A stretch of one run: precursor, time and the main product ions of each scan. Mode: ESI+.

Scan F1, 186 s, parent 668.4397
over 25%: 668.4344. up to 25%: 59.0622; 309.2170; 310.2040; 310.2210; 324.2238; 369.3342; 390.3233; 564.2637; 595.2272; 608.5062; 619.4175; 633.5127; 651.3043; 651.4393; 651.5168.

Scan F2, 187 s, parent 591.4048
over 25%: 533.3495; 574.3279. up to 25%: 59.0625; 161.1332; 162.1368; 277.2155; 301.1387; 307.2518; 313.1640; 319.2212; 337.2359; 339.2586; 433.3054; 440.2639; 461.3287; 555.4432; 556.4529; 559.4050; 573.4403; 573.4731; 574.3802.

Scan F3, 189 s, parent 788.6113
over 25%: 788.6006. up to 25%: 184.0747; 309.2093; 310.2137; 357.3365; 383.2461; 384.2418; 401.2597; 402.2560; 443.2650; 444.2726; 444.3587; 603.5414; 636.4938; 636.5320; 654.5207; 668.5290; 728.5454; 770.5242; 771.5455; 771.5757; 771.6058.

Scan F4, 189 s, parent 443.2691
over 25%: 309.2093; 323.2256; 443.2676. up to 25%: 383.2489.

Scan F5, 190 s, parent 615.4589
over 25%: 580.5032; 598.5096; 615.4579. up to 25%: 199.0206; 245.2239; 246.2298; 263.2356; 264.2364; 281.2467; 282.2495; 299.2559; 300.2598; 317.2677; 318.2721; 319.2297; 438.3967; 439.3561; 497.2776; 497.2998; 544.4936; 562.4940; 597.5057.

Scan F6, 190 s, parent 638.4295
over 25%: 638.4282. up to 25%: 59.0619; 279.1566; 523.4575; 526.1856; 581.2537; 582.2271; 582.2509; 593.3673; 603.4511; 621.2869; 621.3141; 636.4116.

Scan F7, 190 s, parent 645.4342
over 25%: 301.1382. up to 25%: 367.2818.

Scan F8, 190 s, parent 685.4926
over 25%: 644.4609; 685.4905. up to 25%: 172.0292; 219.1743; 327.2855; 341.1221; 341.2040; 401.2206; 432.2540; 433.2492; 565.2215; 603.3547; 603.3734; 625.3615; 625.3989; 625.4561; 644.2887; 644.4210; 650.4200; 668.4598; 668.5503; 683.3457.

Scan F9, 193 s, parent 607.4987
over 25%: 301.1410; 323.2250; 329.2404; 607.4989. up to 25%: 431.3810.

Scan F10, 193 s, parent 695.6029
over 25%: 351.3077; 695.6055. up to 25%: 350.3052; 580.5428; 635.4487.

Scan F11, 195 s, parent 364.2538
over 25%: 323.2267. up to 25%: 151.0957; 329.2942; 347.3086.

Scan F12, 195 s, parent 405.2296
over 25%: 323.2268; 405.2310. up to 25%: 364.2558; 387.3093; 387.3864.

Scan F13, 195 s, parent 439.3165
over 25%: 338.2010; 439.3169. up to 25%: 169.0241; 170.0258; 334.1588; 379.2289; 398.2545; 403.3366; 421.2908; 422.2761; 422.3582.

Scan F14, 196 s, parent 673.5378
over 25%: 329.2439; 484.3671; 613.5125; 638.4584. up to 25%: 227.1283; 381.2238; 389.2520; 393.2936; 394.2973; 395.3076; 399.2307; 400.2429; 467.3776; 468.3646; 468.3765; 510.4302; 613.3785; 613.4283; 613.5451; 638.4912; 655.4066; 656.4833.

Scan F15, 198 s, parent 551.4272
over 25%: 551.4245. up to 25%: 59.0621; 139.1159; 279.2199; 393.2665; 393.2975; 415.3611; 431.2453; 487.4603; 491.2137; 491.2746; 491.3282; 497.4365; 507.4010; 515.4299; 515.4465; 515.4724; 516.4113; 519.4022; 533.4138; 533.4586; 534.4602.

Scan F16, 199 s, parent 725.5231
over 25%: 725.5197. up to 25%: 88.1125; 89.1135; 133.0851; 177.1100; 335.1248; 413.2667; 605.4774; 637.3159; 638.3484; 665.3668; 690.3948; 708.4006; 716.9846; 717.0168; 717.5089; 723.1591.

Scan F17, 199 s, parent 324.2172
over 25%: 149.0227; 279.1627; 324.2214. up to 25%: 69.0777; 99.0421; 101.0659; 135.1123; 139.0181; 176.1146; 205.0863; 240.1345; 242.2469; 263.9790; 282.1898; 289.1692; 289.2172; 307.1800; 307.2070; 307.2591.

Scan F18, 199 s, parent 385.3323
over 25%: 59.0621; 88.1118; 102.1262; 243.2173; 324.9582; 325.2145; 367.2991; 367.3269. up to 25%: 101.0584; 111.0467; 129.0585; 220.9677; 303.1333; 303.1505; 324.3275; 350.2188; 368.3372.

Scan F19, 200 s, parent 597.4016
over 25%: 219.1732; 597.4064. up to 25%: 562.4963; 579.4885; 580.3816; 580.4985.

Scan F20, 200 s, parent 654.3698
over 25%: 637.3254. up to 25%: 581.2760.

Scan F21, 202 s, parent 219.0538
over 25%: 98.9749; 159.0310. up to 25%: 54.9879; 158.9931; 161.1306; 202.1510; 203.1406.

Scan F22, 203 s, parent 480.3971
over 25%: 88.1131; 89.1159; 167.9920; 463.3929. up to 25%: 239.1434; 281.1621; 308.3286; 338.1997; 417.3572; 417.3726; 420.2109; 427.3593; 434.4251; 439.3145; 439.3298; 445.3666; 445.3878; 445.4227; 462.2365; 462.2557; 462.3998; 463.2378.

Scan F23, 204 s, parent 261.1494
over 25%: 98.9756; 99.9783; 140.0016; 158.9970. up to 25%: 122.1095; 141.0061; 159.9740; 200.0640; 201.0569; 220.0977; 226.1787.

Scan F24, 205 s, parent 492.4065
over 25%: 102.1274; 363.1721; 475.3018; 492.4028. up to 25%: 101.1087; 307.1044; 419.2415; 432.2417.

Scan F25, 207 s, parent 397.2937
over 25%: 397.2928. up to 25%: 59.0613; 59.0669; 81.0686; 88.1106; 119.0279; 119.0832; 151.1461; 155.0309; 161.1368; 173.0421; 285.1592; 285.1727; 299.3107; 335.2604; 337.2437; 337.2585; 337.2909; 365.2967; 365.3170; 379.2962; 379.3580.

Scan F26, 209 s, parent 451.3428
over 25%: 451.3475. up to 25%: 59.0618; 60.0657; 60.0809; 88.1134; 149.1013; 173.0780; 350.2324; 368.1303; 391.0242; 391.3536; 392.3021; 416.3190; 416.3478; 419.3093; 419.3368; 433.3013; 433.3630; 433.4026; 433.4203; 434.3773; 434.3993.

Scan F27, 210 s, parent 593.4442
over 25%: 593.4432. up to 25%: 89.0588; 133.0853; 175.0985; 177.1113; 221.1427; 265.1642; 277.2173; 279.2395; 341.3368; 385.3734; 397.2485; 450.2640; 458.7753; 540.4480; 558.4491; 558.4748; 576.4755; 584.9288; 585.4189; 585.4413; 591.3513.

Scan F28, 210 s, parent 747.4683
over 25%: 506.1890; 562.2574; 618.3209; 674.3804; 747.4775. up to 25%: 184.0758; 276.1002; 400.1469; 488.1888; 506.2141; 600.3069; 687.3653; 729.5262; 729.5582; 730.4201; 730.4467.

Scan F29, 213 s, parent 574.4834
over 25%: 149.0226; 205.0857; 279.1585; 557.4570. up to 25%: 277.2170; 279.2307; 473.3639; 539.4490.

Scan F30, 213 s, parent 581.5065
over 25%: 59.0621; 301.1417; 302.1440; 303.1469; 545.4896; 546.4934; 563.5005; 564.3816. up to 25%: 284.1674; 377.1905; 433.3815; 510.4434; 521.2536; 523.3279; 527.4807; 527.4940; 528.4019; 528.4601; 545.5114; 563.4144; 563.4846; 565.2454.

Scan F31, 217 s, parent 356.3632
over 25%: 59.0625; 298.3115; 339.3262. up to 25%: 57.0721; 88.1110; 150.0275; 161.1010; 239.1510; 249.1826; 253.1462; 255.1471; 321.2613; 321.3088; 338.2697; 338.3411; 339.1970; 339.2807.

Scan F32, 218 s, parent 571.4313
over 25%: 571.4286. up to 25%: 89.0622; 133.0858; 177.1136; 181.0529; 221.1368; 243.1551; 265.1610; 281.2595; 309.1809; 385.2161; 385.3657; 397.2284; 413.2643; 451.3411; 490.4761; 500.4482; 518.4623; 536.3948; 554.4838; 562.9122; 563.4167.

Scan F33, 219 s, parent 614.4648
over 25%: 281.2465; 317.2679; 597.5093; 614.4683. up to 25%: 245.2273; 263.2321; 297.2384; 299.2591; 327.1759; 335.1258; 336.1260; 336.1407; 341.1949; 425.3164; 439.3454; 467.3771; 515.4953; 533.4881; 561.4892; 579.4925; 597.3534; 597.4047.

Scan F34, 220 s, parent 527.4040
over 25%: 518.8907; 527.4029. up to 25%: 89.0600; 133.0857; 177.1101; 221.1388; 384.2333; 385.3704; 392.7468; 503.3104; 510.3853; 519.3914; 525.7166.

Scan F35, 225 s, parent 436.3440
over 25%: 149.0226; 391.2871; 436.3421. up to 25%: 57.0720; 71.0847; 167.0313; 261.0416; 261.1476; 279.1568; 377.1262; 383.3267; 419.2993; 419.3712.

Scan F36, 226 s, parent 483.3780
over 25%: 474.8602; 483.3754. up to 25%: 59.0626; 89.0603; 133.0848; 177.1121; 199.1246; 221.1370; 243.1485; 340.2092; 341.3400; 353.2105; 397.2928; 459.2740; 466.3477; 466.8643; 475.3650.

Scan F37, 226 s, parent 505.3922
over 25%: 496.8786; 505.3883. up to 25%: 89.0580; 133.0830; 177.1093; 221.1377; 259.1643; 265.1650; 341.3388; 362.2217; 362.7276; 385.3761; 415.2499; 445.3531; 447.3825; 470.3576; 487.4066; 488.3486; 488.3650; 497.3697; 497.3987; 503.2979.

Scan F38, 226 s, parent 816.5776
over 25%: 816.5715. up to 25%: 184.0719; 716.4889; 780.5327; 798.5637.

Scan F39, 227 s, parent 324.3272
over 25%: 324.3248. up to 25%: 85.0337; 86.0958; 99.0436; 121.0313; 123.0731; 149.0231; 205.0891; 223.1087; 242.2425; 266.1342; 279.1033; 279.1591; 282.1806; 289.1628; 289.1763; 306.2051; 307.2147; 307.2373.

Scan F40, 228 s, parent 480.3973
over 25%: 88.1125; 480.3958. up to 25%: 89.0700; 89.1150; 90.0933; 90.1209; 167.9920; 392.2884; 421.3139; 439.2988; 439.3180; 445.3652; 462.2488; 462.3967; 462.4279; 463.3813; 463.4061.

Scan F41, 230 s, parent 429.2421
over 25%: 429.2440. up to 25%: 59.0623; 165.0949; 219.1284; 309.1689; 309.1987; 328.0889; 341.0273; 346.1893; 362.3194; 368.9645; 369.1448; 376.3701; 380.3186; 380.3298; 380.3538; 383.3448; 387.9584; 394.3713; 412.3540; 412.3782; 412.3970.

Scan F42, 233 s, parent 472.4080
over 25%: 409.4062; 413.2655; 437.3996; 472.4062. up to 25%: 59.0632; 102.1288; 139.0757; 185.0804; 363.3246; 373.3068; 387.3122; 391.3233; 391.3819; 395.3476; 405.3358; 405.3665; 414.2695; 419.3835; 423.3478; 423.3679; 455.3712; 455.3944.

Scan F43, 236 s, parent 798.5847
over 25%: 391.2835; 780.5543. up to 25%: 149.0223; 167.0331; 184.0725; 261.1480; 279.1584; 408.3083.

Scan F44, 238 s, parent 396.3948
over 25%: 59.0616; 396.3964. up to 25%: 284.1630; 295.1963.

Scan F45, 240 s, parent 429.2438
over 25%: 429.2391. up to 25%: 59.0633; 88.1111; 142.0433; 165.0897; 301.1430; 362.3173; 394.3724; 412.3058; 412.3691; 412.3813.

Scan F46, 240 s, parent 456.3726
over 25%: 315.3018; 333.3110; 351.3247; 415.2715; 439.3432; 456.3666. up to 25%: 71.0886; 127.0736; 135.1166; 219.2093; 279.2259; 281.2468; 335.3307; 361.3166; 379.3167; 389.3359; 393.3680; 396.2902; 414.2699; 421.3291; 421.3794; 439.3839.

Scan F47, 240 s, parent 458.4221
over 25%: 88.1122; 398.2953; 441.3436; 458.4206. up to 25%: 155.0271; 156.0321; 165.0865; 173.0417; 285.1615; 286.1672; 293.1597; 304.2346; 315.1853; 349.3040; 377.2976; 397.2872; 405.3674; 409.3353; 423.3478; 423.3647; 423.3877; 441.3922.

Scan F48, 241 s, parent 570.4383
over 25%: 177.0906; 570.4391. up to 25%: 133.0647; 255.2293; 363.3529; 371.2024; 371.2238; 377.3281; 413.2743; 489.4687; 499.4577; 507.4453; 517.4593; 535.4787; 552.4586; 553.3665; 553.3959; 553.4401; 553.4866.

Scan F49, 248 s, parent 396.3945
over 25%: 59.0623; 396.3936. up to 25%: 118.1218; 152.0435; 292.0069; 295.1920; 361.3104; 361.3446; 379.3651.

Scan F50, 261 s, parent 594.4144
over 25%: 119.0847; 541.4584; 559.4733; 577.3912; 577.4843; 594.4130. up to 25%: 279.2383; 427.2778; 457.0060; 457.2997; 513.4575; 523.4518.

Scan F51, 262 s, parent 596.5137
over 25%: 543.4742; 561.4891; 579.4993; 596.5106. up to 25%: 263.2357; 403.3490; 515.4808; 525.4639; 533.5042; 578.4796; 579.4000.

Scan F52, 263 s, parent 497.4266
over 25%: 437.3097; 497.4306. up to 25%: 59.0634; 184.0727; 261.0426; 283.1749; 377.1126; 377.1265; 377.1959; 377.2549; 377.2795; 377.2975; 413.2670; 414.2643; 415.2615; 415.2852; 441.2265; 447.3938; 479.3250; 479.4471; 480.3469; 480.3785.

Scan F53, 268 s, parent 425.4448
over 25%: 88.1121. up to 25%: 88.0732; 239.1481.

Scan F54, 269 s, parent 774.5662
over 25%: 756.5540; 774.5563. up to 25%: 184.0723.

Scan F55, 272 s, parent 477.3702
over 25%: 335.1769; 361.0966; 417.1581; 477.3771. up to 25%: 59.0630; 147.1148; 193.0427; 213.1586; 215.1447; 223.0446; 223.0570; 229.0034; 271.2088; 279.1178; 305.0339; 313.2698; 459.3880.

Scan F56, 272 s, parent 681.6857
over 25%: 344.3475; 621.3135. up to 25%: 321.0381; 561.3325; 621.4008; 622.2924; 622.3115; 664.4535; 681.6855.

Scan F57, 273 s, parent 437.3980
over 25%: 88.1135; 149.0222; 217.0498; 261.0384; 377.1283; 437.3971. up to 25%: 150.0259; 168.0386; 256.9552; 377.2874; 378.1228; 391.2800; 392.2797; 392.2989; 405.3583; 419.2663; 419.3865; 419.4082; 420.1685; 420.3099; 420.3288; 420.3821.

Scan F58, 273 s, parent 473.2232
over 25%: 417.1591; 473.2215. up to 25%: 147.0192; 165.0297; 305.0336; 361.0954.

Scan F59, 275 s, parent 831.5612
over 25%: 413.2663; 441.3016; 831.5683. up to 25%: 184.0734; 219.1733; 231.1720; 378.1730; 516.2101; 572.2558; 646.2994; 702.3732; 702.3986; 771.4296; 777.4745; 796.5081; 814.5131.

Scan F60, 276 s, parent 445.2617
over 25%: 427.2518; 427.3619. up to 25%: 59.0619; 111.0444; 164.9829; 179.0036; 247.0585; 296.9927; 312.3025; 409.3798; 410.3782; 428.2898; 428.3544; 428.3752.

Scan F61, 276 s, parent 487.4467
over 25%: 469.3825; 487.4469. up to 25%: 59.0621; 59.0693; 88.1104; 97.0758; 121.0956; 209.0752; 420.3788; 424.4225; 427.2360; 427.2618; 438.3540; 469.3441; 470.4150; 470.4318.

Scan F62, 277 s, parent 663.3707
over 25%: 184.0730; 185.0731; 663.3699. up to 25%: 186.0770; 603.4531; 605.3373; 643.2916; 645.5220.

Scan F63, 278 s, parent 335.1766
over 25%: 279.1150; 335.1779. up to 25%: 57.0660; 149.0161; 149.0238; 215.1370; 223.0494; 243.1753; 269.1857; 271.2020; 274.9885; 277.1295; 283.1380; 317.2894.

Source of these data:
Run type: pooled QC
Method: QTOF positive mode
Dataset: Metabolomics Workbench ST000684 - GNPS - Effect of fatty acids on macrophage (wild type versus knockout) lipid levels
